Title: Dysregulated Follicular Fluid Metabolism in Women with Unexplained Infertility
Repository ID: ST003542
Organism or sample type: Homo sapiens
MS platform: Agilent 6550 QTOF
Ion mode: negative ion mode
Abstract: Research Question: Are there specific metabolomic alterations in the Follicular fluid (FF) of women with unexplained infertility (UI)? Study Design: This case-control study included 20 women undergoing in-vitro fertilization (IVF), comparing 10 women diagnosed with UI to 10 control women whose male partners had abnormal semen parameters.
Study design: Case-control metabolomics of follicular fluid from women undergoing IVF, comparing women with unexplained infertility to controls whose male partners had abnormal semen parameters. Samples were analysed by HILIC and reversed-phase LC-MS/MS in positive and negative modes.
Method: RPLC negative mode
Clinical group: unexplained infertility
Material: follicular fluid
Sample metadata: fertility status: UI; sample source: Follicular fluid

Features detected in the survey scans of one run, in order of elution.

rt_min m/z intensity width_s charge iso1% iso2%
6.49 392.987 2.1e3 19 - - -
6.49 395.200 1.9e3 43 1 29 -
6.49 559.288 1.8e3 8 - - -
6.49 643.305 1.7e3 12 1 38 -
6.49 143.862 1.5e3 166 - - -
6.49 288.984 1.4e3 11 - - -
6.49 509.003 1.4e3 38 - - -
6.49 642.272 8.0e2 18 - - -
6.49 172.999 7.8e2 23 - - -
6.49 159.874 7.7e2 73 - - -
6.49 492.041 7.3e2 34 - - -
6.49 589.008 6.3e2 18 - - -
6.49 522.028 6.0e2 14 - - -
6.53 498.263 2.9e3 30 - - -
6.53 469.013 2.5e3 36 - - -
6.53 186.871 2.4e3 190 - - -
6.53 499.006 1.6e3 25 - - -
6.53 220.979 1.6e3 16 - - -
6.53 218.985 1.5e3 93 - - -
6.53 170.830 9.9e2 144 - - -
6.53 480.102 7.0e2 23 - - -
6.53 148.981 5.9e2 10 - - -
6.55 282.977 2.1e3 19 - - -
6.55 547.009 1.3e3 29 - - -
6.55 110.904 8.8e2 36 - - -
6.55 121.026 8.3e2 18 - - -
6.55 473.192 8.2e2 12 - - -
6.57 366.990 2.4e3 73 - - -
6.57 404.999 2.2e3 82 - - -
6.57 270.979 1.6e3 57 - - -
6.57 238.991 1.4e3 124 - - -
6.57 661.169 1.4e3 32 1 50 -
6.57 483.066 1.4e3 40 - - -
6.57 384.144 8.0e2 25 - - -
6.58 179.837 2.5e3 175 - - -
6.58 483.002 2.2e3 64 - - -
6.58 320.989 1.9e3 19 - - -
6.58 424.148 1.8e3 30 - - -
6.58 414.197 1.1e3 61 - - -
6.58 563.008 1.0e3 47 - - -
